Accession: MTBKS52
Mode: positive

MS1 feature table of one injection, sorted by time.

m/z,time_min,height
117.937,0.10,1.6e1
142.971,0.12,1.9e1
186.962,0.14,1.7e1
102.097,0.15,2.2e1
201.021,0.15,8.8e0
128.961,0.18,2.6e1
145.936,0.18,1.7e1
160.992,0.21,7.1e0
139.972,0.23,2.0e1
117.942,0.26,1.6e1
186.962,0.26,1.3e1
101.968,0.29,9.1e0
135.949,0.30,1.1e1
155.010,0.31,2.6e1
102.094,0.31,2.0e1
160.989,0.34,8.1e0
102.099,0.35,1.8e1
135.952,0.37,1.0e1
139.970,0.40,1.5e1
112.971,0.40,7.7e0
128.955,0.41,2.4e1
158.969,0.44,4.2e1
143.962,0.46,2.4e1
130.970,0.46,2.1e1
158.007,0.47,7.5e0
102.096,0.48,1.7e1
186.964,0.50,2.1e1
114.968,0.52,8.1e0
117.940,0.54,1.7e1
111.975,0.55,9.1e0
143.964,0.56,2.3e1
135.948,0.56,1.3e1
113.966,0.58,3.3e1
139.967,0.58,1.6e1
145.934,0.58,1.3e1
113.970,0.61,4.4e1
117.943,0.61,1.8e1
185.989,0.61,1.3e1
102.092,0.67,2.4e1
146.174,0.68,5.5e1
129.144,0.68,1.3e1
146.169,0.68,5.4e1
870.838,0.70,5.1e1
242.011,0.70,3.8e1
133.004,0.70,2.5e1
442.887,0.71,5.7e1
452.914,0.71,5.6e1
497.919,0.71,5.5e1
100.028,0.71,5.4e1
585.897,0.71,4.9e1
171.078,0.71,4.2e1
899.805,0.71,3.9e1
500.905,0.71,3.9e1
871.804,0.71,3.3e1
616.880,0.71,3.1e1
784.846,0.71,3.1e1
285.902,0.71,2.6e1
955.830,0.71,2.3e1
1013.798,0.71,1.9e1
771.324,0.71,1.3e1
755.852,0.72,5.7e1
582.908,0.72,5.7e1
785.831,0.72,4.8e1
481.866,0.72,4.6e1
583.898,0.72,4.1e1
263.946,0.72,3.9e1
117.951,0.72,3.3e1
153.040,0.72,3.1e1
152.046,0.72,3.1e1
185.966,0.72,2.6e1
303.091,0.72,2.5e1
222.923,0.72,2.5e1
484.866,0.72,2.2e1
157.038,0.72,1.7e1
191.097,0.72,1.4e1
942.769,0.72,1.3e1
556.875,0.73,5.0e1
244.883,0.73,4.2e1
483.867,0.73,3.6e1
105.010,0.73,3.4e1
110.314,0.73,3.0e1
336.931,0.73,1.9e1
327.909,0.74,3.9e1
271.958,0.74,3.8e1
149.959,0.74,2.3e1
196.884,0.84,2.8e1
131.058,0.85,5.5e1
299.004,0.85,3.4e1
223.983,0.85,3.1e1
177.072,0.86,5.4e1
118.090,0.87,2.8e1
159.058,0.89,3.0e1
351.087,0.92,3.3e1
115.043,0.92,2.5e1
696.231,0.93,5.6e1
264.028,0.93,5.1e1
187.116,0.93,4.9e1
322.094,0.93,3.3e1
184.075,0.93,3.3e1
712.207,0.94,4.2e1
